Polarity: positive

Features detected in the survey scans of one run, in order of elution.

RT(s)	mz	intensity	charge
373	131.976	6.1e0	-
374	154.992	1.9e1	-
374	149.955	9.1e0	-
375	130.005	1.3e1	-
375	114.969	1.2e1	-
375	139.993	1.0e1	-
375	558.169	9.1e0	-
376	110.020	2.5e1	-
376	100.506	1.6e1	-
377	112.953	1.1e1	-
377	689.207	2.7e1	-
378	110.016	1.5e1	-
378	149.959	7.1e0	-
378	117.933	8.1e0	-
378	509.134	7.1e0	-
379	143.037	9.1e0	-
379	643.358	1.1e1	-
379	139.028	8.1e0	-
380	179.144	3.4e1	-
380	161.133	2.5e1	-
380	130.005	1.5e1	-
380	482.309	1.2e1	-
381	669.175	3.5e1	-
382	478.149	1.6e1	-
383	457.120	2.6e1	-
383	169.975	2.2e1	-
383	154.994	2.2e1	-
383	112.958	1.6e1	-
383	139.982	9.1e0	-
383	113.013	7.1e0	-
384	117.960	1.3e1	-
384	778.217	3.3e1	-
384	825.310	1.0e1	-
384	117.936	6.1e0	-
385	158.005	3.1e1	-
385	177.057	3.0e1	-
385	100.511	1.4e1	-
385	556.148	2.9e1	-
385	832.139	2.1e1	-
385	760.213	1.4e1	-
386	177.125	8.1e0	-
386	145.924	8.8e0	-
387	111.987	2.4e1	-
387	195.134	1.7e1	-
388	100.011	6.1e0	-
388	171.993	2.3e1	-
388	111.515	1.3e1	-
389	419.091	2.8e1	-
389	154.993	2.3e1	-
389	110.020	2.3e1	-
390	129.955	7.7e0	-
390	141.963	5.1e1	-
390	112.978	6.1e0	-
391	126.955	1.0e1	-
391	116.976	7.1e0	-
392	114.969	1.3e1	-
392	143.957	1.2e1	-
392	204.968	6.2e0	-
393	102.014	1.6e1	-
393	100.508	1.5e1	-
393	258.884	9.1e0	-
395	182.977	1.8e1	-
395	115.966	2.5e1	-
396	111.984	2.3e1	-
396	303.886	1.1e1	-
397	316.236	1.1e1	-
398	567.309	2.2e1	-
398	130.007	2.1e1	-
398	550.306	1.8e1	-
398	159.966	1.2e1	-
398	156.962	1.0e1	-
398	139.992	1.0e1	-
399	110.018	2.6e1	-
400	154.997	1.6e1	-
401	111.985	2.5e1	-
401	130.011	1.4e1	-
401	112.515	8.1e0	-
401	143.965	7.9e0	-
402	112.950	8.9e0	-
402	158.002	3.0e1	-
402	236.938	1.2e1	-
403	126.955	7.6e0	-
403	117.928	6.1e0	-
404	156.968	2.0e1	-
404	113.018	8.1e0	-
404	112.014	3.2e1	-
405	182.986	1.3e1	-
405	139.021	6.1e0	-
406	158.007	2.1e1	-
407	117.932	6.2e0	-
407	102.014	1.6e1	-
407	145.930	1.6e1	-
407	171.991	1.4e1	-
409	114.971	1.4e1	-
410	111.986	2.2e1	-
410	159.966	1.4e1	-
410	165.985	8.0e0	-
411	113.011	8.1e0	-
412	158.003	3.2e1	-
412	143.042	1.2e1	-
412	100.010	7.1e0	-
412	100.508	1.5e1	-
413	139.987	2.2e1	-
413	112.017	3.3e1	-
414	112.516	7.1e0	-
415	102.016	1.5e1	-
418	113.013	8.1e0	-
419	158.008	3.2e1	-
419	159.966	1.5e1	-
419	130.007	1.5e1	-
419	111.520	1.3e1	-
419	156.971	1.2e1	-
419	114.974	1.0e1	-
419	652.233	1.8e1	-
420	111.984	2.5e1	-
420	169.979	2.7e1	-
421	126.961	8.1e0	-
421	600.312	2.2e1	-
421	145.937	1.7e1	-
422	497.147	3.2e1	-
422	115.964	1.8e1	-
422	182.976	1.4e1	-
422	497.138	3.6e1	-
422	557.173	1.6e1	-
422	140.999	9.1e0	-
422	142.965	7.5e0	-
422	165.988	7.0e0	-
423	145.926	1.1e1	-
423	111.517	1.1e1	-
424	111.983	3.0e1	-
424	158.004	2.7e1	-
424	601.305	1.1e1	-
425	115.969	1.6e1	-
425	156.968	1.7e1	-
426	113.017	1.1e1	-
427	528.158	4.4e1	-
427	110.019	2.7e1	-
427	112.017	3.4e1	-
429	560.271	7.1e0	-
429	112.515	7.1e0	-
429	594.292	1.5e1	-
430	387.151	2.4e1	-
430	133.105	1.5e1	-
430	386.160	1.4e1	-
430	149.132	4.8e1	-
430	681.410	2.8e1	-
431	307.084	4.3e1	-
431	360.278	3.1e1	-
431	177.125	2.0e1	-
431	269.074	1.1e1	-
432	163.043	9.1e0	-
433	497.142	3.4e1	-
433	557.170	2.2e1	-
433	130.010	1.0e1	-
433	117.963	6.1e0	-
433	114.970	1.1e1	-
434	126.968	6.3e0	-
434	297.217	1.7e1	-
434	111.523	1.0e1	-
435	154.986	1.4e1	-
435	143.957	1.1e1	-
436	1462.028	6.1e0	-
436	110.017	2.6e1	-
437	141.958	4.3e1	-
438	100.508	2.2e1	-
438	112.960	1.9e1	-
438	145.927	1.7e1	-
438	139.021	1.0e1	-
439	171.997	1.7e1	-
439	113.016	1.0e1	-
439	331.072	9.8e0	-
439	116.977	6.1e0	-
440	186.952	4.1e1	-
440	127.965	7.1e0	-
440	140.951	6.1e0	-
441	143.960	1.8e1	-
441	145.932	1.6e1	-
442	111.519	1.0e1	-
443	114.965	1.7e1	-
443	149.021	6.1e0	-
443	113.010	6.1e0	-
444	226.183	2.4e1	-
445	396.225	7.1e0	-
445	112.016	3.9e1	-
445	156.969	1.9e1	-
446	171.146	6.8e0	-
447	159.967	1.8e1	-
447	143.962	1.2e1	-
448	115.963	2.8e1	-
449	111.519	1.4e1	-
450	139.030	7.0e0	-
451	169.977	2.0e1	-
451	102.013	1.5e1	-
451	130.003	1.1e1	-
452	114.978	1.3e1	-
452	241.891	1.1e1	-
452	323.084	4.8e1	-
452	147.117	4.2e1	-
452	238.067	2.8e1	-
452	285.069	2.0e1	-
